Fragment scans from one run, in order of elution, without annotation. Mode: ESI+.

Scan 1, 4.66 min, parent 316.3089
93.0547:4,
95.0832:5,
105.0334:22,
106.0368:4,
148.9226:4,
149.0606:100,
150.0620:20,
161.0964:5,
179.1119:4,
225.0673:4,
250.2520:6,
258.1298:4,
280.2632:24,
281.2639:6

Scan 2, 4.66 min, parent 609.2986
129.0676:52,
180.0964:50,
185.1380:50,
213.1262:52,
218.8943:50,
267.1557:74,
273.2166:50,
318.0803:52,
365.1425:100,
380.2037:61,
400.2439:54,
417.7577:50,
441.4714:54,
465.2477:83

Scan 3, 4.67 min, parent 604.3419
117.0704:9,
123.0786:10,
227.1399:13,
261.1107:19,
262.1183:10,
288.1680:9,
337.1063:8,
347.1835:11,
365.1364:100,
366.1402:14,
384.9246:10,
527.2526:11,
601.3447:11,
602.3846:12

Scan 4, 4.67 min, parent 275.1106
91.8999:80,
105.0319:63,
117.0941:63,
157.0692:71,
170.9557:63,
177.0928:80,
185.0461:71,
220.1227:83,
225.0435:66,
228.9736:71,
237.1975:63,
257.2553:100,
266.1741:71,
273.1681:71

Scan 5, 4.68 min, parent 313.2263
105.0343:33,
106.0388:7,
141.0921:10,
149.0598:100,
150.0641:14,
155.1020:12,
181.1265:12,
243.1698:12,
252.1974:8,
261.1892:10,
269.1079:8,
277.2142:9,
279.1960:19,
282.0649:8

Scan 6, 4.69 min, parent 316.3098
95.0834:6,
105.0335:15,
106.0674:4,
149.0594:50,
150.0635:11,
197.1880:4,
214.2165:4,
235.2409:4,
250.2525:27,
251.2580:7,
279.1937:9,
280.2638:100,
281.2661:16,
298.2768:12

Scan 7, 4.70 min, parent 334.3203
105.0340:32,
120.0634:10,
149.0598:100,
150.0628:19,
155.1491:10,
196.9916:10,
238.1096:10,
263.2350:12,
280.2666:13,
295.1319:10,
296.2910:10,
298.2749:11,
316.2841:45,
332.3255:10

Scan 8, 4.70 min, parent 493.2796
139.0473:53,
201.0790:43,
205.1251:91,
209.1138:45,
211.1311:43,
215.1411:51,
217.1301:45,
235.0637:43,
251.1692:45,
259.0731:43,
265.1501:47,
319.1415:53,
453.1443:62,
491.2954:100

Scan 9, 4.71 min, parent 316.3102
105.0336:3,
149.0598:16,
150.0635:2,
197.1895:4,
214.2176:3,
250.2538:15,
251.2574:3,
262.2527:4,
263.2367:4,
278.2497:3,
280.2640:100,
281.2671:23,
298.2737:10,
299.2760:2

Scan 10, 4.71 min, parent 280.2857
105.0726:52,
120.0818:60,
138.9793:42,
157.0194:54,
168.0076:48,
204.1353:44,
235.1185:54,
248.2318:69,
250.2544:100,
263.1272:44,
263.2046:44,
268.1693:50,
278.1418:63,
278.2447:73

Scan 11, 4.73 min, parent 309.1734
115.0556:26,
137.0597:34,
147.0415:35,
147.0811:25,
149.0933:34,
157.0636:25,
161.0604:100,
162.0667:58,
179.0852:25,
185.0953:24,
195.1047:28,
229.0870:57,
235.0730:47,
277.1169:57

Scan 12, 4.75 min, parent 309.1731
107.0499:49,
137.0595:93,
147.0431:49,
161.0587:74,
162.0683:66,
163.0758:47,
185.0954:46,
229.0853:55,
235.0748:100,
249.1261:84,
255.1000:51,
267.1015:79,
277.1203:75,
291.1950:43

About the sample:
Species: Homo sapiens
Acquired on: maXis
Study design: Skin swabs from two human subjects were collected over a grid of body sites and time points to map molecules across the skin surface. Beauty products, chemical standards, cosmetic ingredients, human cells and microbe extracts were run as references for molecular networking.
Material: skin swab
Data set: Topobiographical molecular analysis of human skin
